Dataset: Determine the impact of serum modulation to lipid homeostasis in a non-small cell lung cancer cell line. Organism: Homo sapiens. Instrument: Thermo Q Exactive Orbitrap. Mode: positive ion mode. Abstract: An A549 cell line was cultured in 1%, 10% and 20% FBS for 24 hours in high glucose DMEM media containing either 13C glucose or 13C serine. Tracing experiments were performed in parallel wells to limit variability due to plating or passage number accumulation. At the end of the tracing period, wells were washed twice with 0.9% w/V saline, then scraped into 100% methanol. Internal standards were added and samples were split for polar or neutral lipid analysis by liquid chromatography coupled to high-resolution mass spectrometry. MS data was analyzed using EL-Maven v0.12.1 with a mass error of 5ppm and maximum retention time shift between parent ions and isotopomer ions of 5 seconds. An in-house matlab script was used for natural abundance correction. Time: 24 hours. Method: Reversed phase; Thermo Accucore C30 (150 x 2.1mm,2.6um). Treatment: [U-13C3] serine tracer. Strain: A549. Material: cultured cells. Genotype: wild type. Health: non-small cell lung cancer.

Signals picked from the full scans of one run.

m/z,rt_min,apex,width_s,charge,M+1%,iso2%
535.215,2.38,1.1e5,7,-,-,-
360.238,2.39,6.1e5,37,-,-,-
434.274,2.39,4.3e5,44,-,-,-
348.238,2.39,2.4e5,41,-,-,-
408.222,2.39,2.0e5,32,-,-,-
550.322,2.39,2.0e5,45,-,-,-
478.301,2.39,2.0e5,48,-,-,-
392.264,2.39,1.6e5,43,-,-,-
325.141,2.39,1.6e5,30,-,-,-
295.190,2.39,1.6e5,42,-,-,-
466.264,2.39,1.4e5,33,-,-,-
410.238,2.39,1.1e5,28,-,-,-
536.306,2.39,1.1e5,24,-,-,-
384.207,2.39,1.1e5,17,-,-,-
481.277,2.39,1.1e5,22,-,-,-
225.148,2.39,1.0e5,19,-,-,-
480.280,2.39,1.0e5,27,-,-,-
358.258,2.39,1.0e5,36,-,-,-
393.167,2.39,1.0e5,13,-,-,-
398.165,2.39,9.2e4,4,-,-,-
416.264,2.40,3.8e5,36,-,-,-
334.222,2.40,3.6e5,37,-,-,-
372.238,2.40,2.5e5,33,-,-,-
373.162,2.40,2.3e5,27,-,-,-
269.174,2.40,1.8e5,35,-,-,-
344.243,2.40,1.8e5,44,-,-,-
345.131,2.40,1.7e5,32,-,-,-
471.256,2.40,1.7e5,23,-,-,-
329.195,2.40,1.6e5,26,-,-,-
455.167,2.40,1.5e5,30,-,-,-
352.233,2.40,1.2e5,24,-,-,-
253.180,2.40,1.2e5,32,-,-,-
391.252,2.40,1.0e5,22,-,-,-
340.123,2.40,1.0e5,12,-,-,-
403.252,2.40,9.6e4,26,-,-,-
429.152,2.40,9.4e4,10,-,-,-
265.180,2.40,9.2e4,26,-,-,-
476.285,2.41,5.5e5,45,-,-,-
350.217,2.41,3.3e5,35,-,-,-
304.212,2.41,2.9e5,31,-,-,-
469.183,2.41,2.2e5,29,-,-,-
299.185,2.41,2.2e5,28,-,-,-
315.120,2.41,2.1e5,26,-,-,-
311.125,2.41,2.0e5,27,-,-,-
497.215,2.41,1.8e5,34,-,-,-
532.311,2.41,1.7e5,43,-,-,-
355.211,2.41,1.7e5,32,-,-,-
444.295,2.41,1.7e5,46,-,-,-
381.225,2.41,1.6e5,34,-,-,-
502.300,2.41,1.6e5,32,-,-,-
546.327,2.41,1.5e5,46,-,-,-
265.143,2.41,1.4e5,15,-,-,-
451.173,2.41,1.2e5,22,-,-,-
442.280,2.41,1.0e5,31,-,-,-
431.204,2.41,9.0e4,11,-,-,-
341.099,2.42,7.4e5,40,1,16,-
397.162,2.42,5.5e5,28,-,-,-
436.254,2.42,4.2e5,36,-,-,-
399.178,2.42,3.9e5,30,-,-,-
457.183,2.42,3.2e5,33,-,-,-
381.167,2.42,2.6e5,30,-,-,-
439.173,2.42,2.4e5,31,-,-,-
386.253,2.42,2.4e5,39,-,-,-
472.290,2.42,1.9e5,40,-,-,-
253.143,2.42,1.7e5,23,-,-,-
515.225,2.42,1.5e5,27,-,-,-
437.193,2.42,1.5e5,27,-,-,-
441.152,2.42,9.8e4,5,-,-,-
407.240,2.42,9.3e4,6,-,-,-
404.264,2.43,4.6e5,45,-,-,-
415.173,2.43,4.6e5,30,-,-,-
401.157,2.43,4.4e5,29,-,-,-
441.188,2.43,4.2e5,32,-,-,-
492.280,2.43,3.9e5,50,-,-,-
367.151,2.43,2.9e5,30,-,-,-
455.204,2.43,2.6e5,30,-,-,-
453.188,2.43,2.4e5,29,-,-,-
448.290,2.43,2.3e5,50,-,-,-
318.227,2.43,2.0e5,38,-,-,-
462.306,2.43,1.6e5,48,-,-,-
436.317,2.43,1.4e5,32,-,-,-
485.214,2.43,1.3e5,28,-,-,-
287.185,2.43,1.2e5,27,-,-,-
437.250,2.43,9.4e4,4,-,-,-
357.167,2.43,8.5e4,20,-,-,-
420.259,2.44,6.3e5,39,-,-,-
385.162,2.44,3.6e5,31,-,-,-
423.178,2.44,2.0e5,31,-,-,-
474.306,2.44,1.9e5,52,-,-,-
473.178,2.44,1.6e5,30,-,-,-
342.227,2.44,1.5e5,36,-,-,-
439.209,2.44,1.5e5,32,-,-,-
467.204,2.44,1.4e5,26,-,-,-
457.219,2.44,1.4e5,30,-,-,-
511.230,2.44,1.4e5,29,-,-,-
458.311,2.44,1.0e5,43,-,-,-
311.184,2.45,2.6e5,36,-,-,-
481.220,2.45,1.2e5,29,-,-,-
436.290,2.45,9.4e4,37,-,-,-
464.285,2.46,2.2e5,46,-,-,-
267.159,2.46,2.0e5,28,-,-,-
534.327,2.46,2.0e5,47,-,-,-
429.188,2.46,1.9e5,37,-,-,-
817.426,2.46,9.8e4,3,-,-,-
488.322,2.46,9.4e4,47,-,-,-
472.253,2.46,8.7e4,7,-,-,-
390.248,2.47,6.3e5,39,-,-,-
406.243,2.47,5.9e5,47,-,-,-
402.248,2.47,5.5e5,42,-,-,-
364.233,2.47,4.3e5,43,-,-,-
471.199,2.47,3.0e5,30,-,-,-
325.201,2.47,2.4e5,44,-,-,-
255.159,2.47,2.3e5,31,-,-,-
425.193,2.47,2.1e5,33,-,-,-
228.196,2.47,1.8e5,35,-,-,-
520.311,2.47,1.7e5,54,-,-,-
400.269,2.47,1.5e5,41,-,-,-
492.316,2.47,1.5e5,44,-,-,-
428.264,2.47,1.5e5,34,-,-,-
413.193,2.47,1.4e5,30,-,-,-
529.241,2.47,1.3e5,27,-,-,-
309.206,2.47,1.2e5,50,-,-,-
271.190,2.47,1.2e5,28,-,-,-
469.220,2.47,1.2e5,23,-,-,-
530.332,2.47,1.0e5,31,-,-,-
239.164,2.47,9.3e4,20,-,-,-
442.192,2.47,8.6e4,17,-,-,-
571.251,2.47,8.5e4,24,-,-,-
378.248,2.48,3.6e5,42,-,-,-
362.253,2.48,1.9e5,44,-,-,-
499.230,2.48,1.5e5,31,-,-,-
288.217,2.48,1.2e5,29,-,-,-
353.172,2.48,8.6e4,24,-,-,-
299.148,2.49,1.1e5,13,-,-,-
237.185,2.49,1.0e5,38,-,-,-
460.290,2.51,3.2e5,46,-,-,-
327.216,2.51,1.1e5,39,-,-,-
321.210,2.51,8.9e4,6,-,-,-
369.226,2.52,1.8e5,44,-,-,-
504.316,2.52,1.6e5,53,-,-,-
331.190,2.52,1.4e5,30,-,-,-
383.183,2.52,1.4e5,26,-,-,-
443.204,2.52,1.4e5,33,-,-,-
339.216,2.52,1.2e5,45,-,-,-
513.246,2.52,1.0e5,19,-,-,-
513.210,2.54,1.5e5,42,-,-,-
476.322,2.54,9.3e4,41,-,-,-
321.168,2.54,9.1e4,14,-,-,-
311.221,2.54,8.9e4,37,-,-,-
374.253,2.55,2.6e5,40,-,-,-
414.285,2.55,8.6e4,33,-,-,-
422.274,2.56,1.5e5,41,-,-,-
516.316,2.56,1.5e5,53,-,-,-
430.280,2.58,1.9e5,49,-,-,-
377.262,2.59,3.3e5,34,-,-,-
418.279,2.59,2.6e5,50,-,-,-
383.242,2.59,1.1e5,32,-,-,-
253.144,2.59,1.0e5,13,-,-,-
256.300,2.60,1.4e5,29,-,-,-
518.332,2.60,1.3e5,50,-,-,-
421.317,2.60,1.3e5,26,-,-,-
353.232,2.60,8.5e4,43,-,-,-
400.145,2.61,1.5e5,32,-,-,-
406.280,2.64,1.3e5,43,-,-,-
275.277,2.68,3.7e5,36,-,-,-
432.295,2.68,1.4e5,48,-,-,-
332.243,2.70,1.5e5,44,-,-,-
286.293,2.72,9.9e4,31,-,-,-
402.285,2.75,1.4e5,52,-,-,-
285.290,2.76,5.5e5,36,-,-,-
388.269,2.78,2.2e5,48,-,-,-
230.248,2.80,4.1e5,37,-,-,-
330.264,2.80,8.7e4,46,-,-,-
346.259,2.83,1.1e5,41,-,-,-
343.295,2.84,3.6e5,35,1,17,-
240.232,2.87,3.5e5,37,-,-,-
301.285,2.91,2.5e5,36,-,-,-
295.227,2.92,1.1e5,52,-,-,-
446.311,2.92,8.7e4,57,-,-,-
279.232,3.09,1.1e5,53,-,-,-
297.242,3.09,1.0e5,54,-,-,-
313.321,3.44,1.2e5,38,-,-,-
267.172,3.50,6.6e5,43,1,13,-
372.311,3.54,1.1e5,50,-,-,-
315.195,3.63,9.8e4,48,1,30,-
399.250,3.64,1.5e5,49,-,-,-
329.316,3.71,1.0e5,49,-,-,-
371.326,3.75,3.4e5,42,-,-,-
268.263,3.76,2.0e5,42,-,-,-
468.308,3.93,1.6e5,44,-,-,-
334.337,4.02,1.6e5,51,-,-,-
240.268,4.10,1.1e5,48,-,-,-
494.324,4.16,3.0e5,47,-,-,-
264.253,4.20,1.4e5,43,-,-,-
247.227,4.21,1.7e5,44,-,-,-
544.340,4.39,2.0e5,44,1,28,-
522.319,4.39,1.0e5,44,-,-,-
289.323,4.48,2.8e5,42,-,-,-
307.333,4.49,2.0e5,40,-,-,-
502.293,4.53,4.1e5,42,-,-,-
